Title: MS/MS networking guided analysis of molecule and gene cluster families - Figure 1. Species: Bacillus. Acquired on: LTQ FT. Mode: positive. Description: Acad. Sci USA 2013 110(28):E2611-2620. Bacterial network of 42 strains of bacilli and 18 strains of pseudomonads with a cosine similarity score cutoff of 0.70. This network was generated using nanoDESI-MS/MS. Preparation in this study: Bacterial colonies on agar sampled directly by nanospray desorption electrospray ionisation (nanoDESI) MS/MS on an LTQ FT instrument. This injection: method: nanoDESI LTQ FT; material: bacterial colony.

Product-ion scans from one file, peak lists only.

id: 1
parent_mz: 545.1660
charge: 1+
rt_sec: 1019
peakList:
  299.3057: 10
  364.4442: 13
  365.1574: 74
  380.3468: 10
  397.0960: 19
  398.3278: 17
  399.3457: 15
  414.2968: 17
  415.3022: 12
  416.3677: 15
  417.4850: 15
  429.3719: 10
  430.4276: 17
  432.3324: 10
  447.3097: 12
  488.0091: 12
  500.4151: 11
  501.2885: 11
  509.3298: 16
  510.3404: 10
  514.2726: 11
  526.3735: 55
  527.3596: 100
  528.3407: 52
  529.3182: 21
  535.0802: 37
  536.1150: 26
  537.0146: 24

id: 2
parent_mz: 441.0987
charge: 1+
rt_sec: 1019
peakList:
  211.2594: 15
  227.2677: 13
  229.2628: 17
  230.1937: 24
  231.1922: 15
  285.2616: 12
  294.1824: 27
  309.2175: 19
  312.3066: 14
  323.1882: 13
  325.1739: 17
  326.3046: 21
  327.2111: 38
  328.1870: 23
  351.3547: 13
  381.1910: 14
  382.3069: 13
  396.3285: 18
  397.2625: 19
  405.1920: 19
  406.2732: 14
  422.1973: 77
  423.2293: 100
  424.2715: 29
  425.2464: 23
  431.0477: 59
  432.0425: 53
  432.9529: 23

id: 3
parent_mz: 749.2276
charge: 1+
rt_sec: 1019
peakList:
  365.2542: 19
  407.3051: 91
  602.5104: 18
  617.3920: 20
  633.4008: 20
  634.3444: 17
  635.5013: 20
  637.6970: 16
  651.5400: 20
  677.3414: 19
  681.5957: 18
  689.1522: 42
  690.2825: 20
  692.5286: 18
  704.4966: 35
  705.4449: 25
  706.4589: 16
  713.4055: 22
  714.4425: 16
  717.7034: 18
  719.4298: 16
  720.4401: 15
  730.2606: 50
  731.3077: 100
  732.2889: 74
  733.3392: 24
  739.0681: 16
  741.1857: 15

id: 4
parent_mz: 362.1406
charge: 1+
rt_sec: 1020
peakList:
  129.1741: 32
  147.1643: 29
  175.1943: 19
  205.2062: 13
  214.1881: 19
  215.1747: 11
  229.2387: 11
  230.1446: 25
  231.1097: 11
  242.0944: 26
  244.2200: 9
  246.2171: 21
  248.2662: 16
  262.2676: 8
  272.2485: 44
  281.2525: 11
  317.2530: 8
  319.1790: 8
  323.2790: 10
  325.3268: 8
  326.3061: 23
  343.2435: 100
  344.1866: 72
  345.2405: 22
  346.3439: 8
  352.1929: 22
  352.9854: 27
  353.9673: 17

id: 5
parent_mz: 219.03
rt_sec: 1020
peakList:
  84.0030: 9
  120.1373: 4
  129.1116: 30
  146.9801: 4
  148.1532: 18
  158.0950: 4
  173.2116: 26
  182.2135: 6
  183.1853: 4
  184.1907: 5
  200.1331: 47
  201.1532: 100
  202.2264: 10

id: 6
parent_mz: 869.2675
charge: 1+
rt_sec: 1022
peakList:
  525.3848: 17
  527.2497: 34
  543.5381: 15
  664.6645: 12
  688.2484: 20
  698.5060: 13
  705.3376: 13
  706.3164: 54
  707.3964: 13
  721.5759: 22
  739.5011: 18
  753.4739: 13
  754.7454: 18
  755.6694: 13
  770.4810: 13
  807.2572: 20
  808.2803: 85
  809.3334: 50
  823.4688: 24
  824.5054: 28
  825.3960: 22
  834.5377: 14
  849.4854: 68
  850.3696: 100
  851.3391: 69
  852.3647: 16
  858.6901: 56
  859.7234: 12

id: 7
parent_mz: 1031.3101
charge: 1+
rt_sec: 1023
peakList:
  543.4002: 3
  689.3854: 5
  705.2083: 7
  706.3345: 13
  707.2164: 6
  849.2603: 9
  850.3060: 9
  850.9858: 6
  867.3048: 14
  868.2981: 41
  869.3029: 21
  910.2679: 7
  969.2126: 8
  970.3081: 100
  971.3354: 37
  972.4644: 4
  977.8823: 5
  986.1895: 6
  987.1207: 5
  1012.3969: 22
  1013.4370: 11

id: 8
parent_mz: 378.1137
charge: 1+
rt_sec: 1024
peakList:
  147.1549: 8
  213.1087: 11
  216.1375: 17
  230.0773: 14
  243.2346: 25
  244.0909: 14
  246.2211: 15
  257.3194: 8
  258.2847: 10
  262.2463: 22
  263.2282: 8
  288.2316: 11
  289.2465: 10
  308.3828: 15
  331.3790: 9
  334.2908: 15
  341.1160: 14
  342.2651: 13
  345.3143: 22
  356.2661: 10
  359.2348: 100
  360.2294: 68
  361.4206: 27
  362.3590: 18
  366.8540: 9
  368.1210: 43
  368.9887: 33
  370.1293: 35

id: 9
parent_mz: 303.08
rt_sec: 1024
peakList:
  129.0831: 15
  143.1615: 5
  171.1459: 21
  175.1785: 16
  186.1168: 5
  188.1591: 6
  204.2462: 11
  205.2103: 15
  212.1982: 12
  213.2318: 47
  221.1461: 9
  227.1729: 16
  228.1691: 5
  239.9606: 5
  244.2128: 14
  245.1938: 29
  256.0454: 7
  257.1615: 9
  260.3153: 7
  268.1780: 9
  284.1992: 39
  285.2286: 100
  286.2217: 24
  287.2086: 30
  293.0955: 28
  293.9424: 27
  294.8795: 11
  296.8969: 5

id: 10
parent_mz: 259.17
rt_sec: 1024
peakList:
  84.0924: 19
  86.0949: 10
  104.1248: 19
  105.1296: 4
  127.0790: 5
  130.1391: 11
  140.1391: 10
  141.1818: 9
  144.1035: 15
  158.1407: 4
  175.1608: 9
  195.1261: 8
  196.1776: 4
  197.2085: 8
  199.1124: 22
  212.2317: 7
  213.1445: 36
  214.2025: 36
  215.2408: 10
  216.2253: 4
  222.2639: 61
  223.2584: 24
  228.8096: 5
  229.9024: 5
  235.9313: 5
  240.1589: 82
  241.1768: 100
  242.1409: 44

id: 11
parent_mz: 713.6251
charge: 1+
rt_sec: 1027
peakList:
  372.2895: 22
  429.1804: 37
  527.2318: 78
  528.4231: 16
  558.3981: 19
  567.3640: 22
  568.3180: 18
  569.3190: 17
  583.2791: 18
  585.3333: 23
  586.2174: 14
  587.1663: 14
  595.3516: 16
  599.3550: 27
  601.3815: 16
  640.5231: 16
  670.6064: 21
  671.5430: 34
  672.3867: 25
  678.3348: 15
  680.4492: 15
  687.8683: 16
  696.3025: 82
  697.3733: 100
  698.3209: 66
  699.3436: 32
  705.1327: 31
  706.1296: 38

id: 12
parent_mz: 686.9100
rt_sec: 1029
peakList:
  344.0958: 14
  459.2999: 12
  475.3385: 12
  515.1786: 33
  523.3979: 14
  538.4890: 14
  539.3224: 15
  540.3856: 16
  553.3904: 12
  557.3771: 14
  563.9827: 29
  565.0944: 16
  570.2777: 23
  571.4819: 26
  572.4464: 20
  573.3982: 14
  641.4407: 13
  642.4945: 18
  643.3727: 51
  644.4556: 22
  649.3554: 15
  667.3414: 57
  668.4377: 100
  669.4551: 82
  670.4553: 23
  676.3640: 23
  677.1241: 37
  678.1545: 24

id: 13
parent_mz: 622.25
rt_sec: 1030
peakList:
  458.2596: 9
  459.2570: 14
  474.5224: 11
  490.3277: 11
  492.3259: 14
  493.3953: 24
  494.4844: 9
  505.8831: 15
  506.6557: 17
  507.4464: 17
  508.3438: 13
  509.4195: 9
  523.3483: 10
  531.3937: 9
  551.4424: 8
  557.0684: 10
  559.2878: 8
  561.2521: 9
  564.5537: 13
  577.3204: 24
  578.3236: 13
  586.4384: 10
  603.2950: 100
  604.3800: 63
  605.3238: 31
  612.0321: 44
  612.7079: 38
  613.4814: 9

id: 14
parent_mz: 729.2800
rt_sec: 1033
peakList:
  367.2302: 21
  385.2307: 20
  453.2763: 22
  471.4236: 24
  500.4096: 18
  525.3178: 15
  527.2953: 18
  539.2841: 49
  540.4028: 17
  557.3030: 21
  581.3591: 19
  598.3301: 20
  600.1923: 16
  609.4677: 20
  613.5103: 37
  615.5060: 21
  625.2454: 37
  628.0369: 15
  630.4525: 17
  643.4390: 27
  653.5601: 14
  657.2453: 14
  684.3862: 30
  685.2939: 24
  710.3595: 100
  711.3925: 77
  712.4180: 54
  719.3495: 37

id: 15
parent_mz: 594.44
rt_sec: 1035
peakList:
  365.3318: 16
  412.4049: 16
  431.4398: 20
  446.2194: 15
  447.3434: 20
  463.4274: 15
  464.4170: 16
  465.3195: 16
  466.2369: 12
  478.2971: 29
  479.2833: 15
  480.3868: 22
  494.3879: 22
  519.4892: 24
  531.3373: 17
  533.2858: 13
  534.1743: 21
  548.4938: 16
  549.2608: 37
  550.2831: 20
  551.3651: 16
  557.2354: 15
  558.3472: 16
  575.3139: 96
  576.2860: 100
  577.3269: 26
  578.2953: 15
  584.5576: 52

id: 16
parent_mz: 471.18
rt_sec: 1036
peakList:
  195.1723: 16
  213.1149: 23
  229.2904: 23
  244.2829: 28
  245.3108: 9
  249.1406: 17
  281.1635: 92
  299.1863: 100
  308.1791: 9
  339.2406: 9
  342.2350: 10
  355.3842: 16
  357.4236: 12
  358.3987: 10
  367.1657: 87
  384.4739: 10
  385.2931: 90
  410.3966: 12
  414.1836: 9
  426.2678: 11
  427.3470: 13
  435.2643: 21
  452.2152: 60
  453.2537: 86
  454.3393: 26
  461.1035: 38
  462.0295: 33
  463.0465: 10

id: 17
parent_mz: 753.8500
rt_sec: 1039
peakList:
  249.1677: 22
  267.1467: 15
  411.2374: 16
  429.2735: 45
  527.1029: 36
  591.4423: 13
  593.2502: 23
  607.2841: 20
  622.5781: 29
  624.3975: 20
  625.5284: 14
  633.3271: 15
  635.4872: 16
  638.4115: 20
  639.2969: 22
  654.4324: 16
  708.4277: 16
  709.3855: 26
  710.3322: 27
  718.3594: 25
  722.0736: 13
  731.0493: 18
  734.5765: 50
  735.3718: 86
  736.3661: 100
  737.3900: 25
  744.4148: 19
  745.2057: 14

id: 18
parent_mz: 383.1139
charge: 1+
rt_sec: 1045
peakList:
  129.1353: 6
  156.1411: 15
  173.0899: 11
  203.0925: 100
  229.2349: 7
  237.1613: 6
  251.2214: 19
  252.2745: 10
  268.1823: 6
  272.1969: 9
  284.1846: 8
  293.2703: 7
  294.2151: 10
  310.2827: 6
  323.2553: 7
  336.0057: 8
  336.9109: 9
  339.0673: 10
  348.2461: 8
  364.2706: 51
  365.2895: 48
  366.2744: 22
  367.1916: 7
  370.4391: 8
  372.9821: 37
  374.0038: 34
  374.8862: 12
  376.2654: 7

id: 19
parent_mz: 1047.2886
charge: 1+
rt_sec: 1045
peakList:
  543.4159: 59
  722.3518: 11
  769.2706: 16
  794.2689: 15
  841.3120: 17
  844.9480: 13
  852.2228: 17
  866.2665: 11
  883.3484: 22
  917.7893: 16
  918.7456: 13
  919.6666: 13
  927.9799: 14
  932.6412: 18
  945.5701: 13
  961.3833: 15
  971.1935: 22
  975.2773: 13
  984.1798: 16
  1002.3479: 21
  1004.6078: 33
  1011.0710: 17
  1015.2605: 47
  1016.7064: 17
  1028.3993: 100
  1029.4415: 71
  1030.5573: 36
  1031.4768: 14

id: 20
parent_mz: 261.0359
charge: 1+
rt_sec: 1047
peakList:
  116.1410: 55
  118.1151: 8
  129.1648: 11
  130.1116: 8
  147.1575: 5
  148.1802: 11
  149.1568: 8
  156.0074: 5
  157.1715: 5
  166.1218: 16
  175.1840: 6
  187.2013: 8
  199.1483: 12
  202.1519: 8
  203.1785: 12
  205.0261: 8
  219.1721: 9
  220.1605: 12
  221.1235: 5
  226.1594: 5
  227.2157: 6
  234.2488: 6
  235.0888: 5
  239.7292: 6
  244.2023: 100
  245.1634: 60
  246.1811: 32
  247.2885: 16

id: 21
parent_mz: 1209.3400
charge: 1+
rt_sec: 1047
peakList:
  512.2394: 21
  556.2688: 21
  630.3234: 34
  705.2698: 58
  729.7675: 20
  804.4626: 21
  907.5365: 25
  957.4083: 20
  1042.5876: 21
  1086.0568: 25
  1116.5767: 28
  1123.1975: 42
  1141.8651: 24
  1145.3679: 46
  1149.7606: 26
  1154.5905: 49
  1155.4218: 22
  1163.9165: 27
  1172.4291: 55
  1175.7281: 34
  1177.8242: 68
  1181.2533: 22
  1186.1909: 24
  1187.8002: 35
  1189.5168: 99
  1190.3434: 100
  1191.7625: 35
  1192.7966: 56

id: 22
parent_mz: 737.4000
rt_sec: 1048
peakList:
  527.2197: 10
  574.1752: 11
  589.3231: 10
  590.3554: 12
  605.4001: 12
  606.3182: 11
  607.3550: 10
  608.4244: 36
  609.4079: 12
  616.2993: 13
  621.4418: 19
  622.4365: 20
  623.4648: 13
  624.3061: 10
  675.2976: 10
  676.3144: 11
  678.2550: 14
  691.6863: 13
  692.6770: 26
  693.5738: 27
  700.2751: 15
  701.3177: 16
  707.2998: 10
  718.3663: 86
  719.3810: 100
  720.4082: 47
  727.2594: 31
  728.1730: 33

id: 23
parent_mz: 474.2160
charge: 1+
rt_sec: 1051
peakList:
  228.2017: 11
  229.2623: 11
  244.1524: 12
  245.1458: 33
  246.2032: 21
  247.2057: 11
  261.1499: 11
  262.1817: 17
  263.2593: 14
  326.3609: 11
  327.2561: 14
  341.3281: 13
  342.3881: 16
  343.2740: 15
  345.2808: 14
  357.3124: 15
  359.2428: 16
  360.1179: 36
  361.2903: 13
  429.1374: 12
  438.3217: 13
  439.2965: 14
  455.3519: 67
  456.3121: 100
  457.3357: 28
  464.1637: 34
  465.0862: 38
  466.0292: 16

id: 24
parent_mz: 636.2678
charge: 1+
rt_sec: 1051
peakList:
  293.1868: 14
  325.0449: 100
  473.3450: 12
  486.8828: 11
  488.2176: 11
  504.3147: 19
  505.2896: 14
  506.2050: 12
  518.3609: 14
  520.2656: 16
  521.1063: 13
  522.2343: 13
  561.2495: 12
  591.3402: 21
  592.3717: 12
  593.2538: 15
  599.2798: 15
  600.3623: 21
  601.4252: 11
  608.5535: 11
  613.7862: 14
  617.3289: 71
  618.2956: 91
  619.3043: 52
  620.5029: 13
  626.1694: 21
  627.2040: 30
  627.8734: 12

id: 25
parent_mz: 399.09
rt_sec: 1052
peakList:
  156.1716: 13
  176.1277: 49
  215.2219: 14
  229.1994: 47
  250.1830: 72
  251.2204: 41
  267.1234: 32
  268.1512: 27
  269.1706: 13
  270.1349: 20
  284.2975: 16
  285.2919: 15
  286.3399: 74
  298.2063: 40
  308.1888: 15
  309.1731: 14
  339.1594: 22
  353.3132: 16
  354.2420: 18
  355.4061: 15
  362.1060: 13
  363.1091: 16
  380.2055: 100
  381.2325: 97
  382.2234: 46
  389.1561: 52
  390.0754: 68
  390.9793: 17

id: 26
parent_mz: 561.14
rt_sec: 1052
peakList:
  309.0837: 9
  379.2945: 9
  397.2725: 9
  398.2230: 11
  413.2704: 14
  414.3310: 15
  415.2080: 10
  427.2383: 10
  428.3308: 10
  432.3918: 19
  441.3343: 10
  443.4212: 9
  445.3808: 12
  446.4105: 8
  447.2341: 8
  471.3017: 18
  489.1397: 12
  498.5192: 9
  502.4260: 8
  516.1807: 19
  523.8976: 9
  525.3391: 8
  526.1870: 8
  542.3939: 100
  543.3767: 66
  544.4310: 25
  551.1138: 54
  552.1832: 22

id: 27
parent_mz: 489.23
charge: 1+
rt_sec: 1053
peakList:
  229.1817: 16
  243.2511: 10
  244.1466: 9
  245.1573: 10
  260.2577: 11
  261.1759: 15
  262.2202: 11
  276.3235: 13
  326.2115: 12
  341.2606: 12
  342.2719: 11
  357.2201: 21
  358.2966: 11
  360.2075: 12
  371.2418: 9
  373.3564: 13
  374.4169: 15
  375.3541: 15
  376.3305: 11
  453.3866: 14
  454.3953: 10
  467.2119: 9
  470.2861: 64
  471.3293: 100
  472.2769: 34
  478.7599: 11
  479.5642: 35
  480.3963: 31

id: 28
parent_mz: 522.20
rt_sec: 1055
peakList:
  294.2623: 10
  359.2261: 17
  374.3302: 12
  375.3558: 11
  389.2854: 11
  390.2782: 12
  392.1371: 16
  393.2468: 19
  406.3722: 18
  407.3227: 14
  408.3088: 11
  409.3005: 10
  461.3015: 15
  463.3419: 13
  464.4471: 17
  476.6792: 16
  477.3076: 28
  478.2669: 19
  485.3814: 20
  486.4433: 16
  492.3168: 11
  498.6706: 11
  503.2236: 100
  504.2837: 73
  505.2569: 23
  511.7876: 45
  512.5489: 52
  513.4282: 18

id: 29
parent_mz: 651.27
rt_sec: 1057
peakList:
  476.3443: 7
  477.3126: 8
  503.2025: 12
  504.2592: 9
  519.2461: 9
  520.3207: 8
  521.2793: 9
  522.3976: 14
  535.3806: 23
  536.2706: 9
  537.2914: 16
  585.8505: 9
  590.4829: 14
  592.3992: 11
  593.5302: 9
  596.4682: 8
  606.1895: 27
  607.2901: 15
  608.2698: 9
  614.2513: 13
  615.2848: 8
  616.2712: 7
  620.3302: 7
  632.3096: 100
  633.3600: 66
  634.3679: 17
  641.2012: 59
  642.1456: 12

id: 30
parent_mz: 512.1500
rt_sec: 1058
peakList:
  269.2484: 18
  349.3110: 16
  364.4026: 19
  365.2665: 78
  366.2841: 18
  379.3077: 15
  380.1613: 17
  381.2404: 17
  382.3050: 15
  383.3060: 26
  384.2300: 16
  392.2978: 18
  395.3166: 15
  396.3004: 43
  397.2890: 23
  398.3097: 30
  399.3227: 28
  427.1807: 17
  452.2917: 16
  467.4379: 15
  468.4425: 27
  493.2723: 80
  494.2498: 100
  495.2958: 55
  496.3351: 15
  502.0824: 64
  503.1942: 47
  503.8680: 21

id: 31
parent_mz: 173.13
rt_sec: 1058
peakList:
  60.0908: 3
  70.0497: 27
  84.1120: 6
  113.1497: 7
  114.0823: 14
  116.1026: 49
  125.9924: 15
  127.1201: 28
  129.1046: 10
  130.0717: 7
  145.0669: 5
  145.9894: 3
  154.1462: 39
  155.1836: 100

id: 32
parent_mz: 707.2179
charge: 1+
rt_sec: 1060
peakList:
  365.1683: 96
  366.1712: 100
  543.3728: 7
  575.3223: 6
  576.3829: 8
  577.2976: 10
  578.4244: 6
  579.3141: 7
  580.3599: 9
  592.3942: 6
  593.3834: 12
  594.4523: 10
  595.2031: 7
  596.2423: 8
  647.3850: 7
  648.2540: 8
  664.5599: 12
  665.3853: 9
  672.3609: 7
  679.4432: 6
  686.6252: 7
  689.4030: 28
  690.4367: 63
  691.3777: 47
  692.3500: 21
  698.6746: 18
  699.6421: 14
  700.6271: 11

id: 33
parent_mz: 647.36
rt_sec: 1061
peakList:
  499.2832: 9
  500.3120: 17
  513.4003: 9
  514.3391: 8
  515.3142: 12
  516.2672: 8
  517.3190: 11
  518.3916: 16
  527.2648: 33
  531.3405: 25
  532.4182: 14
  533.3162: 12
  541.4392: 8
  572.1783: 9
  573.1400: 7
  582.0271: 7
  586.5751: 8
  588.3356: 29
  589.1357: 14
  602.3411: 15
  603.2596: 11
  610.4124: 13
  611.3317: 13
  628.3601: 100
  629.4071: 66
  630.3681: 23
  637.1019: 37
  637.9919: 17

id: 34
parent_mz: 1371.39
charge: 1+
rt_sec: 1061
peakList:
  705.4069: 25
  711.3013: 20
  902.5226: 27
  915.2401: 16
  1207.5289: 28
  1208.7155: 41
  1224.1565: 19
  1236.7700: 18
  1237.7646: 16
  1271.0917: 15
  1279.0171: 42
  1279.8459: 15
  1289.1288: 19
  1290.0771: 14
  1303.4551: 20
  1304.5654: 16
  1309.1741: 31
  1315.4272: 16
  1327.0215: 35
  1333.6760: 24
  1334.6862: 24
  1339.3081: 25
  1348.5300: 25
  1351.1633: 22
  1352.1852: 100
  1353.1008: 36
  1354.0254: 30
  1354.7852: 19

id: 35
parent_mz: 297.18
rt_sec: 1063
peakList:
  104.1146: 100
  136.0450: 53
  137.1635: 9
  162.0860: 9
  164.1594: 10
  165.1931: 9
  166.1707: 24
  182.1119: 10
  183.0925: 10
  185.1463: 9
  223.0600: 9
  225.2444: 11
  237.1331: 72
  238.1531: 12
  250.3070: 10
  251.3041: 12
  253.1703: 11
  254.1859: 10
  260.0917: 9
  261.2149: 11
  266.0000: 12
  267.1087: 8
  278.1292: 66
  279.1206: 78
  280.1184: 36
  285.2079: 10
  288.3445: 68
  289.2939: 18

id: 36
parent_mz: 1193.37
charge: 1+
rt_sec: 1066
peakList:
  689.3030: 4
  705.3196: 6
  849.3434: 7
  850.3438: 6
  867.2771: 19
  868.2523: 19
  869.2653: 8
  970.4194: 3
  1011.4073: 13
  1012.3630: 12
  1013.4142: 5
  1029.3335: 30
  1030.2799: 47
  1031.3082: 18
  1071.3191: 4
  1072.3256: 10
  1073.4036: 5
  1131.2957: 51
  1132.3173: 100
  1133.3279: 41
  1134.2616: 8
  1173.3986: 6
  1174.3369: 10

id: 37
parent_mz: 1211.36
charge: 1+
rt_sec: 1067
peakList:
  705.6003: 23
  727.5119: 17
  887.5616: 15
  985.5516: 26
  986.6112: 11
  1003.3262: 13
  1028.7697: 32
  1071.3380: 30
  1078.8739: 16
  1081.5312: 11
  1089.3579: 14
  1090.6863: 11
  1112.8652: 13
  1114.5641: 23
  1115.2710: 11
  1123.6075: 28
  1136.3505: 15
  1151.4779: 13
  1157.2590: 20
  1157.8607: 28
  1159.3418: 18
  1161.6426: 13
  1166.4465: 32
  1180.5632: 13
  1191.5732: 41
  1192.6104: 100
  1193.4791: 30
  1194.4590: 14

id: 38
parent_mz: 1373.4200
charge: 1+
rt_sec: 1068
peakList:
  626.2504: 12
  705.2053: 100
  706.3511: 39
  707.0701: 14
  868.3854: 24
  917.3486: 12
  987.8163: 13
  1013.4259: 16
  1030.6637: 16
  1077.5376: 12
  1106.7028: 21
  1175.3220: 21
  1192.4159: 15
  1228.4855: 13
  1243.5129: 16
  1245.4598: 20
  1285.0432: 24
  1290.6378: 21
  1308.7139: 11
  1312.0173: 17
  1321.4244: 12
  1326.9277: 12
  1329.6067: 16
  1336.0223: 13
  1346.8102: 12
  1353.6266: 29
  1354.7169: 43
  1355.5576: 16

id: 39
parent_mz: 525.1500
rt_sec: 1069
peakList:
  182.1916: 18
  353.2812: 36
  354.1620: 14
  363.2716: 14
  377.2548: 15
  378.2473: 9
  379.3178: 11
  393.2025: 18
  394.2529: 11
  395.3012: 9
  396.2738: 23
  397.3888: 15
  409.3297: 19
  410.3162: 15
  411.3009: 26
  412.3801: 15
  443.1941: 16
  467.2981: 17
  480.4620: 18
  481.3704: 13
  489.4631: 11
  494.2729: 10
  506.2109: 86
  507.2885: 100
  508.4071: 37
  514.8225: 27
  515.6825: 47
  516.5325: 42

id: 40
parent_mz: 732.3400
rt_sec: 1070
peakList:
  347.3143: 24
  389.3169: 31
  527.2228: 82
  528.2575: 17
  529.4344: 20
  551.2251: 97
  552.2814: 35
  568.3316: 16
  569.2512: 46
  596.4990: 17
  600.6497: 21
  603.5670: 16
  611.5527: 18
  617.4851: 23
  618.4133: 21
  671.2970: 94
  672.2521: 38
  673.3054: 28
  687.4221: 21
  688.2274: 33
  689.3387: 26
  696.5378: 21
  713.4324: 57
  714.4128: 100
  715.3690: 89
  716.5314: 26
  722.8165: 28
  723.7240: 19

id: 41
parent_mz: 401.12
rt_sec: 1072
peakList:
  178.1123: 46
  215.2652: 31
  229.2592: 56
  230.2357: 38
  244.2752: 27
  245.2222: 40
  251.2601: 23
  253.2828: 21
  269.2110: 22
  270.2592: 42
  283.2566: 18
  285.2459: 18
  286.2072: 37
  287.2324: 25
  288.3075: 58
  296.9949: 23
  301.2714: 23
  311.2104: 21
  315.2682: 31
  356.0823: 19
  357.4347: 23
  365.3120: 19
  382.2316: 89
  383.1977: 100
  384.2783: 71
  391.1594: 68
  392.0683: 85
  392.8263: 34

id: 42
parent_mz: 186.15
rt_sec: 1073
peakList:
  105.1378: 21
  112.9520: 4
  122.1353: 5
  128.1422: 4
  138.1043: 3
  139.1324: 8
  140.1838: 4
  141.0982: 8
  157.0948: 13
  167.1767: 26
  168.1002: 58
  169.2070: 100

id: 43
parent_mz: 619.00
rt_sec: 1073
peakList:
  454.1401: 11
  455.3620: 12
  456.1254: 8
  471.5025: 22
  472.4153: 15
  485.4247: 10
  486.3784: 13
  487.2990: 13
  489.4013: 13
  490.3368: 15
  499.4114: 9
  502.7965: 10
  503.4055: 28
  504.2411: 10
  505.3284: 14
  547.3008: 12
  557.4468: 10
  559.4171: 10
  574.1418: 17
  575.3870: 13
  582.3295: 15
  583.3236: 14
  595.8055: 10
  600.3159: 100
  601.3276: 67
  602.2550: 13
  609.1840: 65
  609.9404: 16

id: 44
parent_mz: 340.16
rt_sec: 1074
peakList:
  159.0520: 8
  166.1943: 4
  170.1555: 4
  191.8891: 5
  194.1829: 3
  208.2475: 7
  210.2279: 4
  226.1767: 5
  227.1915: 9
  234.1735: 4
  241.2934: 13
  268.2222: 4
  269.3074: 5
  279.2772: 4
  280.1941: 5
  281.1837: 4
  283.2677: 5
  303.1043: 5
  304.3252: 56
  305.2862: 10
  308.2408: 3
  311.2347: 4
  316.9538: 4
  321.3190: 24
  322.3099: 100
  323.3150: 17
  324.3944: 5
  328.4051: 4

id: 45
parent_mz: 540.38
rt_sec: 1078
peakList:
  197.2026: 19
  365.2298: 25
  366.3460: 13
  393.2448: 12
  402.3270: 12
  407.2849: 11
  408.2177: 15
  410.3087: 12
  411.4218: 23
  412.3913: 13
  420.3842: 11
  424.3515: 18
  425.2879: 18
  426.1827: 32
  427.2669: 18
  479.2711: 21
  481.3715: 16
  496.4402: 15
  503.6913: 15
  505.3936: 13
  521.3361: 79
  522.3335: 100
  523.3105: 63
  524.4130: 16
  529.4122: 11
  530.4240: 70
  531.6595: 40
  532.4932: 16

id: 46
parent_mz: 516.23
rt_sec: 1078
peakList:
  301.2393: 13
  344.2617: 16
  353.2728: 25
  354.3042: 11
  365.1628: 84
  368.3905: 15
  369.3470: 14
  383.2988: 12
  384.2429: 19
  385.3484: 24
  386.2528: 12
  387.2945: 18
  402.2958: 16
  403.2466: 28
  417.3600: 14
  425.3595: 12
  434.3765: 24
  435.2988: 12
  471.4195: 16
  472.2343: 15
  480.3029: 13
  481.3107: 12
  497.3924: 61
  498.3857: 100
  499.3816: 42
  500.3677: 17
  506.0966: 42
  507.1564: 32

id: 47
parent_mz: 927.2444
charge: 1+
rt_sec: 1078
peakList:
  423.1649: 15
  533.4465: 21
  585.1982: 27
  769.1969: 16
  780.3510: 18
  797.3611: 19
  805.5034: 16
  811.5170: 21
  812.4152: 24
  813.4971: 14
  851.2699: 40
  852.3148: 43
  853.3816: 21
  865.4218: 17
  868.3225: 19
  881.3921: 18
  882.4601: 33
  883.4243: 20
  884.4750: 21
  890.2242: 15
  892.3011: 21
  900.1096: 16
  904.1942: 19
  907.4197: 41
  908.4751: 85
  909.4661: 78
  910.4285: 100
  911.4249: 25

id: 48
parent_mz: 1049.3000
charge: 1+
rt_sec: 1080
peakList:
  543.6959: 18
  617.1811: 14
  631.4335: 15
  648.3779: 30
  849.0038: 33
  852.1404: 15
  863.0988: 16
  868.6522: 15
  887.2689: 16
  902.3014: 16
  931.2517: 15
  935.4878: 13
  937.3469: 22
  967.9192: 16
  981.6805: 14
  987.4406: 20
  988.3188: 19
  1004.0715: 17
  1005.4030: 23
  1006.6417: 14
  1012.4071: 21
  1019.2574: 30
  1021.4979: 16
  1027.9023: 37
  1030.4780: 100
  1031.3662: 73
  1032.4559: 76
  1033.5610: 18

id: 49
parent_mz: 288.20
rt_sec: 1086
peakList:
  156.1837: 3
  158.1664: 8
  170.1585: 5
  173.9880: 5
  176.2070: 5
  185.1845: 100
  186.1283: 4
  217.0889: 4
  226.2251: 4
  227.1661: 16
  228.1468: 12
  241.2428: 8
  242.2066: 9
  243.1272: 5
  244.2074: 9
  245.2279: 14
  252.0643: 6
  253.2366: 8
  260.1558: 6
  261.2479: 4
  269.1472: 24
  270.2120: 37
  271.2340: 34
  272.2505: 17
  280.1060: 4
  280.9712: 5

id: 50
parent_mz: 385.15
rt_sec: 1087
peakList:
  156.1911: 14
  195.2240: 26
  203.1729: 12
  204.0575: 14
  213.2192: 68
  229.1631: 8
  237.1898: 9
  251.1869: 12
  253.1009: 13
  254.2044: 9
  267.1953: 8
  269.1281: 10
  270.0743: 8
  271.3063: 8
  273.2089: 16
  281.1432: 100
  286.1528: 19
  294.2903: 37
  299.1639: 98
  324.3799: 11
  325.2170: 11
  340.2653: 13
  349.2277: 8
  366.2706: 74
  367.2823: 43
  368.2594: 16
  375.1604: 40
  375.9373: 25

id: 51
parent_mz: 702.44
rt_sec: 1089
peakList:
  472.3333: 8
  473.2319: 10
  526.3862: 9
  527.2688: 20
  537.4351: 9
  539.3779: 10
  554.2281: 12
  555.3049: 16
  569.3291: 10
  570.3439: 11
  572.3452: 14
  573.3887: 18
  586.2901: 12
  587.1888: 14
  588.2670: 10
  641.4042: 9
  656.6411: 10
  657.4365: 24
  658.3862: 15
  659.3165: 9
  665.3177: 13
  666.2792: 12
  671.3419: 8
  683.3641: 100
  684.4215: 64
  685.3369: 29
  692.1528: 34
  693.2247: 20
